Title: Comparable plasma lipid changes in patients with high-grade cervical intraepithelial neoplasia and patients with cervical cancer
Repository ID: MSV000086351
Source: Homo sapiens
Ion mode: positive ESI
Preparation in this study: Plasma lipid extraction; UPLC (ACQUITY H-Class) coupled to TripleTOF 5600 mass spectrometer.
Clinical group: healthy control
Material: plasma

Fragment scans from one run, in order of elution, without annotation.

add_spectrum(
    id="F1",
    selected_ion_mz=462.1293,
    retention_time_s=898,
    peak_list=[
    (301.1398, 85),
    (341.0178, 174),
    (429.0644, 132),
    (429.0819, 259),
    (429.0907, 349),
    (429.0966, 302),
    (445.1061, 476),
    (445.1151, 739),
    (445.1240, 999),
    (445.1389, 349),
    (462.1225, 132)
]
)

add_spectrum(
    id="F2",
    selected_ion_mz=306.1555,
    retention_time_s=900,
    peak_list=[
    (57.0693, 54),
    (59.0816, 54),
    (102.0576, 54),
    (171.1406, 54),
    (185.1109, 54),
    (201.1674, 54),
    (213.0922, 54),
    (219.1761, 54),
    (220.9724, 54),
    (220.9892, 54),
    (222.9763, 54),
    (225.1229, 54),
    (229.1902, 54),
    (306.1524, 608),
    (306.1574, 999)
]
)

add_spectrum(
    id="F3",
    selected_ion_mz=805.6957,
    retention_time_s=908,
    peak_list=[
    (59.0600, 37),
    (805.6837, 999),
    (805.6957, 621),
    (805.7077, 843)
]
)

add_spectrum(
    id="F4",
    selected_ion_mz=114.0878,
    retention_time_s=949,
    peak_list=[
    (56.0559, 500),
    (69.0406, 500),
    (69.0735, 999),
    (70.0953, 500),
    (71.0579, 500),
    (72.0427, 500),
    (72.0823, 500),
    (72.0907, 500),
    (79.0530, 500),
    (79.0644, 500),
    (97.0663, 500)
]
)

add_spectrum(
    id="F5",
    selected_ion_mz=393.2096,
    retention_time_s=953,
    peak_list=[
    (59.0624, 103),
    (113.1339, 103),
    (149.0232, 160),
    (150.0235, 160),
    (168.0443, 103),
    (393.2052, 999),
    (393.2108, 788)
]
)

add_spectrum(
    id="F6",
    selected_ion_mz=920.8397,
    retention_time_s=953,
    peak_list=[
    (920.6411, 230),
    (920.6754, 347),
    (920.7010, 309),
    (920.7268, 192),
    (920.7354, 192),
    (920.7439, 155),
    (920.7610, 192),
    (920.7911, 279),
    (920.7997, 241),
    (920.8125, 648),
    (920.8297, 852),
    (920.8511, 999),
    (920.8683, 769),
    (920.8854, 268)
]
)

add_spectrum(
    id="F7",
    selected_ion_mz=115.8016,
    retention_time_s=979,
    peak_list=[
    (72.0808, 51),
    (72.0868, 34),
    (74.0992, 999)
]
)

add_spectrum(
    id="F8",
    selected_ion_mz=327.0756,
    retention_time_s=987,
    peak_list=[
    (98.9838, 185),
    (174.9880, 221),
    (174.9936, 257),
    (250.9915, 297),
    (250.9982, 405),
    (251.0027, 185),
    (327.0711, 775),
    (327.0762, 999)
]
)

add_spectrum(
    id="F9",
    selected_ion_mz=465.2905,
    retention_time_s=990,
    peak_list=[
    (104.9945, 103),
    (181.0201, 211),
    (301.1423, 160),
    (405.2195, 160),
    (407.2299, 160),
    (448.1130, 160),
    (448.1280, 263),
    (465.2898, 525),
    (465.2959, 999)
]
)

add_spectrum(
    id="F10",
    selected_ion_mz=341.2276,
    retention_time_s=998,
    peak_list=[
    (59.0612, 337),
    (179.0261, 337),
    (280.9158, 217),
    (341.2321, 999)
]
)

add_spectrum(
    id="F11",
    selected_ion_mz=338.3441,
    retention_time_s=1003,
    peak_list=[
    (59.0609, 999),
    (59.0685, 496),
    (59.0793, 140),
    (60.0597, 140),
    (60.0662, 286),
    (321.3168, 140),
    (338.3459, 573)
]
)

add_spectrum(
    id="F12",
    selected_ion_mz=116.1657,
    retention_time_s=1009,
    peak_list=[
    (72.0834, 51),
    (74.0982, 999)
]
)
